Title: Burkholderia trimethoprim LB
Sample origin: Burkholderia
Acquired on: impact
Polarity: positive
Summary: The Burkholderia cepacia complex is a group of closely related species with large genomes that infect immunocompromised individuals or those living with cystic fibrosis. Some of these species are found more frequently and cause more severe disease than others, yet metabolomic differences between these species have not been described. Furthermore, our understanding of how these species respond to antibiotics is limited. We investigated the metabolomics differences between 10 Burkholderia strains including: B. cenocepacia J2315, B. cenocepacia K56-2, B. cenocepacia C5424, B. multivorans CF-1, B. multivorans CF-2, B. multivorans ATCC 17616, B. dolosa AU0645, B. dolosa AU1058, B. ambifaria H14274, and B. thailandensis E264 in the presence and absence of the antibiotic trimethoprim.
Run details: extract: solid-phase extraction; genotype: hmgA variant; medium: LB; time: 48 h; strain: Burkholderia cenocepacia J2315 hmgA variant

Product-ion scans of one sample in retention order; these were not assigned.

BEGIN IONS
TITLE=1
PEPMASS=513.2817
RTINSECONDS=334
70.069 20
72.085 11
84.049 5
86.101 4
101.077 3
120.088 13
126.063 4
148.070 2
167.128 3
171.160 20
181.108 2
195.125 6
199.156 19
200.159 2
209.105 3
217.147 9
227.117 3
245.129 100
246.132 12
342.203 14
343.207 3
358.236 4
373.196 2
405.239 2
405.734 3
414.245 32
414.746 14
415.248 4
427.298 5
455.294 9
456.297 2
472.322 3
END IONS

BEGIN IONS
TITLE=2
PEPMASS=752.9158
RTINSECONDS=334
70.069 12
101.077 3
173.139 7
198.136 4
215.152 100
216.155 11
226.132 16
230.127 5
263.156 3
296.215 5
308.217 5
312.187 3
316.207 14
340.183 32
341.187 6
357.210 4
360.215 14
391.259 3
409.270 5
425.277 9
426.267 4
453.275 21
454.277 5
522.299 4
537.339 4
540.314 6
545.328 6
620.382 4
635.391 4
636.382 3
638.392 10
653.403 74
654.406 22
655.409 6
744.460 4
750.458 3
END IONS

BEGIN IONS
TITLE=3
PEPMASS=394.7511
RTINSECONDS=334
70.069 59
71.073 3
72.085 2
86.102 13
110.078 31
116.078 9
138.074 5
164.129 4
166.072 25
183.160 5
209.153 10
211.158 3
220.122 15
223.170 5
229.169 100
230.172 10
233.152 5
237.150 41
238.153 5
251.167 5
261.150 6
279.163 5
329.228 6
350.240 21
351.244 5
376.222 7
END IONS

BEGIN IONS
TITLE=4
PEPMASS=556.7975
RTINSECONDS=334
70.069 75
72.084 24
84.049 17
86.101 15
101.076 13
106.056 35
120.088 20
167.092 16
171.159 50
185.103 22
199.119 27
199.156 41
215.153 16
217.095 12
217.147 39
226.168 20
227.117 32
229.169 16
233.110 20
244.144 13
245.144 29
261.106 17
263.155 19
314.153 11
332.166 100
333.169 15
342.204 25
360.214 31
405.237 13
427.788 35
428.289 25
455.296 19
457.763 24
458.264 17
460.234 13
472.322 11
END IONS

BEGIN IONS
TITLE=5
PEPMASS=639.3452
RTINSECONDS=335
70.069 40
72.085 6
84.086 8
86.102 15
110.078 15
116.078 6
120.087 11
132.088 75
136.082 7
156.086 9
167.091 12
169.144 9
183.160 17
185.176 13
197.140 11
201.151 100
202.155 13
211.157 14
213.173 23
215.152 21
217.147 11
229.148 57
230.151 7
245.142 10
257.145 49
258.150 7
269.178 8
298.196 7
310.234 6
376.247 11
395.254 8
425.338 6
539.322 31
539.826 21
540.326 9
637.467 8
END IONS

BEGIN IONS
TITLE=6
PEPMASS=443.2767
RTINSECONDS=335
70.069 38
72.085 9
86.101 18
110.078 45
116.077 100
117.081 5
138.074 4
164.128 5
183.161 9
197.141 4
211.157 5
223.169 9
229.170 7
251.165 7
279.163 6
348.224 10
385.773 9
END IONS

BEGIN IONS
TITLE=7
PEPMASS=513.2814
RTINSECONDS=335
70.069 22
72.085 11
84.049 6
86.101 3
98.066 2
101.077 3
120.088 12
126.062 3
148.069 2
167.128 3
171.159 21
172.163 2
181.108 2
195.125 6
199.156 19
200.159 2
209.105 3
217.147 10
227.116 3
245.128 100
246.132 11
342.203 15
343.206 3
355.184 2
358.235 4
373.195 3
405.239 2
405.732 3
414.244 33
414.746 16
415.247 4
427.297 5
455.294 9
456.298 2
472.322 4
END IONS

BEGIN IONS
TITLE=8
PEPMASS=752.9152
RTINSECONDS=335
70.069 13
101.077 3
173.139 5
197.141 3
215.152 100
216.156 10
226.133 18
230.129 7
263.155 3
296.215 5
308.217 5
316.207 13
317.209 3
331.182 3
340.183 31
341.186 5
357.211 5
360.214 17
391.259 4
409.270 4
425.278 9
426.266 4
453.274 20
454.278 4
522.299 4
537.337 4
540.312 5
545.328 7
620.381 4
635.391 4
638.392 8
639.395 4
653.402 64
654.406 23
655.408 4
744.461 4
END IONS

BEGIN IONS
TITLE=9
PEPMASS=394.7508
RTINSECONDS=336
70.069 86
71.073 5
86.101 15
110.078 45
116.077 8
136.083 5
138.074 4
164.129 5
166.071 32
183.160 6
209.153 13
220.121 13
223.169 7
229.168 100
230.171 10
233.154 7
237.149 47
251.166 5
261.151 8
279.164 5
329.229 7
350.241 22
351.242 4
376.220 6
END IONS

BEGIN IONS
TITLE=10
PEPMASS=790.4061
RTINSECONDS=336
70.069 24
86.102 3
110.078 3
120.088 19
127.094 4
136.084 16
155.091 23
166.071 3
183.160 7
211.157 6
217.147 10
220.122 2
229.169 100
230.172 10
233.143 23
234.147 3
237.150 14
245.144 11
252.149 4
261.140 24
262.143 4
270.162 4
286.194 37
287.198 4
302.169 3
337.245 5
350.241 7
365.240 3
383.253 48
384.258 8
390.207 4
408.218 4
530.331 3
552.412 5
553.415 2
788.552 12
END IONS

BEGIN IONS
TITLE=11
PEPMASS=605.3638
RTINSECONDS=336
70.069 70
72.085 32
86.101 58
104.059 9
110.078 41
116.077 100
136.082 8
169.144 94
170.147 12
183.160 41
185.176 72
186.179 12
197.141 36
211.157 36
213.172 56
215.153 20
217.146 16
226.133 12
229.169 59
230.128 10
237.148 14
245.130 23
251.166 21
326.228 14
363.201 42
364.203 8
394.782 18
407.228 25
476.291 32
499.325 83
499.828 36
547.872 9
END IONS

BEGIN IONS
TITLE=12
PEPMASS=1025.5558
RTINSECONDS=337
70.069 5
120.088 5
148.069 4
199.156 7
245.129 17
342.203 25
343.206 5
355.183 9
356.169 5
358.235 4
359.232 4
373.195 6
427.297 8
455.294 35
456.298 9
472.322 12
486.302 12
554.369 6
555.365 13
556.369 4
566.336 4
583.361 95
584.364 32
585.368 6
653.444 10
654.444 6
682.436 15
683.439 6
730.424 4
753.515 4
781.511 27
782.514 12
810.457 4
827.483 100
828.486 47
829.489 12
END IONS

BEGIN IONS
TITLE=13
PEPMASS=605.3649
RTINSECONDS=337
70.069 74
72.085 34
86.102 70
110.078 41
116.077 95
136.083 11
169.144 100
170.148 14
183.160 49
185.176 72
197.141 37
211.157 33
213.174 49
215.153 20
217.147 13
226.134 17
229.169 48
245.128 15
251.166 22
310.230 13
326.226 17
363.201 41
394.777 13
395.280 13
407.230 29
476.292 33
499.326 75
499.828 48
500.333 21
END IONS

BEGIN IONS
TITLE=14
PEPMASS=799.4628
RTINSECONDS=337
70.069 14
72.085 2
86.101 7
115.093 3
120.088 8
147.085 11
169.144 16
183.160 4
197.141 10
198.137 3
211.156 13
213.172 4
215.152 3
217.148 4
219.162 15
226.133 12
227.117 4
229.169 3
243.150 4
244.144 100
245.147 15
246.148 2
247.159 21
248.163 3
310.231 5
338.231 3
343.219 3
344.219 7
360.251 4
391.222 7
440.279 7
457.309 3
556.389 2
797.520 3
END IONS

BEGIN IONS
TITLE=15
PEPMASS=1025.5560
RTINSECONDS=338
70.069 5
120.088 5
148.069 4
199.156 7
245.129 16
296.215 3
342.203 24
343.206 5
355.184 9
356.169 5
358.235 3
359.232 4
373.196 6
427.298 8
455.294 33
456.297 9
472.322 11
486.302 11
554.369 5
555.366 13
556.369 4
566.336 4
583.361 90
584.364 32
585.368 5
653.444 10
654.445 5
682.436 14
683.439 6
730.424 4
781.511 27
782.514 12
810.457 5
827.483 100
828.486 47
829.489 11
END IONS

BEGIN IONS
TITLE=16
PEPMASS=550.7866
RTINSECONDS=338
70.069 30
72.085 3
86.101 3
133.069 5
136.084 17
155.091 12
183.160 19
211.157 10
213.100 8
217.147 10
229.169 18
230.127 100
231.131 11
235.158 12
240.186 4
245.143 8
252.150 7
263.156 12
337.245 14
338.249 3
360.214 3
365.241 6
399.227 3
419.753 8
420.255 4
507.292 4
END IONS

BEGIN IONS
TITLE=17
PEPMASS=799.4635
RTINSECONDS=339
70.069 15
86.101 7
115.094 3
120.088 9
147.085 13
169.143 21
183.160 6
185.176 3
197.140 11
198.136 6
211.157 11
213.173 6
217.145 3
219.163 13
220.165 2
226.133 15
227.117 5
229.168 4
230.128 2
243.148 3
244.144 100
245.146 17
247.159 22
248.162 3
276.155 2
294.164 3
310.232 7
338.229 5
343.220 3
344.218 8
360.251 4
391.223 15
440.278 7
457.310 4
556.383 3
797.513 5
END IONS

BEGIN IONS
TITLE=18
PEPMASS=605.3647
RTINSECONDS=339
70.069 81
72.085 32
86.101 60
110.078 39
116.078 86
169.143 100
183.161 51
185.176 77
197.140 37
211.157 30
213.173 47
215.152 30
223.169 12
226.131 22
229.169 39
251.166 13
326.228 20
363.201 46
407.229 23
476.291 31
499.326 74
499.827 59
500.331 21
END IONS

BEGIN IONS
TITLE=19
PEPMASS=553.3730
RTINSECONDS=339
70.069 78
71.072 6
72.085 5
86.101 15
98.066 4
116.077 17
120.087 6
127.094 4
133.068 5
136.084 29
137.087 6
155.091 20
156.094 4
183.160 45
184.163 7
211.157 20
213.100 10
217.146 13
218.150 4
229.169 57
230.127 100
230.171 7
231.131 27
232.132 4
235.158 13
236.161 4
240.185 4
245.143 8
252.150 5
263.155 9
264.158 4
324.249 7
337.245 6
342.260 4
365.241 6
420.255 5
END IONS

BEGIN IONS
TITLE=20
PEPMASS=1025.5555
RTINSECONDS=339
70.069 5
120.088 4
148.069 4
199.156 7
245.129 16
342.203 24
343.206 5
355.184 9
356.169 5
358.235 3
359.231 4
373.195 6
427.297 8
455.294 34
456.297 9
472.322 12
486.301 11
554.369 5
555.365 12
556.369 4
566.335 3
583.361 94
584.364 32
585.368 6
653.444 10
654.444 6
682.437 14
683.439 5
730.425 4
753.514 4
781.511 27
782.514 12
810.457 4
827.483 100
828.486 46
829.488 11
END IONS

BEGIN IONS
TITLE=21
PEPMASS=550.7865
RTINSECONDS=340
70.069 31
72.085 3
86.101 3
116.077 2
133.068 5
136.084 17
155.091 14
183.160 19
211.157 12
213.100 10
217.147 9
229.169 20
230.127 100
231.130 11
235.158 12
236.162 2
240.186 4
245.143 10
252.150 8
263.155 12
264.158 2
337.244 15
338.247 3
360.214 3
365.242 6
399.229 3
419.753 9
420.254 4
497.301 2
507.292 5
END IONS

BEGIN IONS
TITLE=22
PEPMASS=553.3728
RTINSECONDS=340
70.069 81
71.072 7
72.085 4
86.101 19
116.077 18
120.088 6
127.094 4
133.069 5
136.084 28
137.087 5
155.091 24
156.093 4
183.160 45
184.163 9
211.157 23
213.100 10
217.147 14
218.151 4
229.169 55
230.127 100
230.172 8
231.131 26
232.131 4
233.141 3
235.158 12
236.162 5
240.187 3
245.143 10
252.150 5
263.155 10
264.158 3
324.249 7
337.245 5
342.260 4
365.240 6
420.255 4
END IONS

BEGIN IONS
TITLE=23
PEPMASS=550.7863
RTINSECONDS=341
70.069 30
72.085 2
86.101 4
133.069 5
136.084 16
155.091 12
183.160 20
211.157 13
213.100 9
217.147 10
229.169 23
230.127 100
231.131 10
235.159 12
240.186 3
245.143 8
252.150 7
263.155 12
337.245 14
338.247 3
360.215 2
365.241 7
399.228 3
419.753 9
420.255 4
507.291 5
END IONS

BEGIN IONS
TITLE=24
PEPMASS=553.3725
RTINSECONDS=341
70.069 89
71.072 8
72.085 5
86.101 19
116.077 14
120.087 5
127.094 4
133.069 6
136.084 30
137.087 6
155.091 26
156.094 4
183.160 45
184.164 7
211.157 25
213.100 9
217.147 12
218.150 4
229.169 57
230.127 100
230.171 6
231.131 25
232.133 4
235.158 12
236.161 5
240.185 4
245.144 9
246.146 5
252.150 6
263.155 10
264.158 4
324.247 7
337.245 6
342.259 4
365.240 6
420.254 4
END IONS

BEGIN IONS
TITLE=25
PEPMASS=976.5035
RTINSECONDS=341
70.069 9
136.083 3
155.091 7
183.160 8
211.156 9
217.146 21
218.150 2
235.158 9
240.185 3
245.143 22
246.147 3
252.149 7
263.155 20
264.158 2
268.182 6
316.206 22
317.209 4
326.227 6
337.244 28
338.248 5
340.184 2
342.203 2
360.214 11
361.216 2
365.241 29
366.245 6
373.231 10
399.228 9
452.281 2
453.275 2
470.290 100
471.293 23
472.298 3
617.368 4
714.428 8
715.430 3
END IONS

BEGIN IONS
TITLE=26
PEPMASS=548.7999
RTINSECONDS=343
70.069 27
72.085 3
133.069 4
136.084 15
155.090 12
183.160 13
211.157 4
213.100 8
217.147 11
229.169 7
230.127 100
231.130 6
235.158 11
240.185 3
245.143 10
252.149 7
263.155 12
316.170 3
337.244 15
360.214 3
365.241 7
399.228 3
419.752 10
420.255 3
507.292 5
END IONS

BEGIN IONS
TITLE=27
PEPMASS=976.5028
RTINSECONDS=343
70.069 8
136.083 4
155.090 8
183.160 9
211.156 9
217.147 22
218.150 3
229.168 3
235.158 9
240.186 3
245.143 22
246.146 4
252.150 7
263.155 20
264.159 3
268.184 5
316.206 25
317.209 4
326.228 6
337.244 28
338.246 5
342.202 3
360.214 12
361.217 3
365.241 33
366.245 7
373.231 10
399.228 7
408.218 2
452.278 2
470.290 100
471.293 22
472.295 3
617.367 5
714.427 7
715.429 3
END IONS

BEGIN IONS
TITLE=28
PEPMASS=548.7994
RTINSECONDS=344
70.069 27
72.085 3
86.101 3
133.069 4
136.084 17
155.091 12
183.160 14
211.157 6
213.100 8
217.147 10
229.169 9
230.127 100
231.131 6
235.159 11
240.186 4
245.143 10
252.150 7
263.155 12
316.170 3
337.245 15
360.214 3
365.241 7
399.228 3
419.753 12
420.254 3
497.303 2
507.292 5
END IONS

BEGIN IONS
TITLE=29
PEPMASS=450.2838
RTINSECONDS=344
70.069 32
72.085 9
84.049 5
86.101 28
110.078 23
116.077 100
117.080 6
120.088 9
171.160 8
178.144 5
183.159 7
199.156 7
211.158 8
217.149 7
223.169 7
245.144 5
251.166 6
279.164 8
336.236 4
342.204 6
348.228 8
378.783 5
392.783 5
393.772 7
END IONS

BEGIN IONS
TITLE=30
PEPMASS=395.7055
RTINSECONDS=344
70.069 100
71.072 5
86.102 14
110.078 8
120.088 22
127.094 7
136.084 39
155.092 11
217.147 21
229.169 29
233.143 12
245.143 9
261.139 8
END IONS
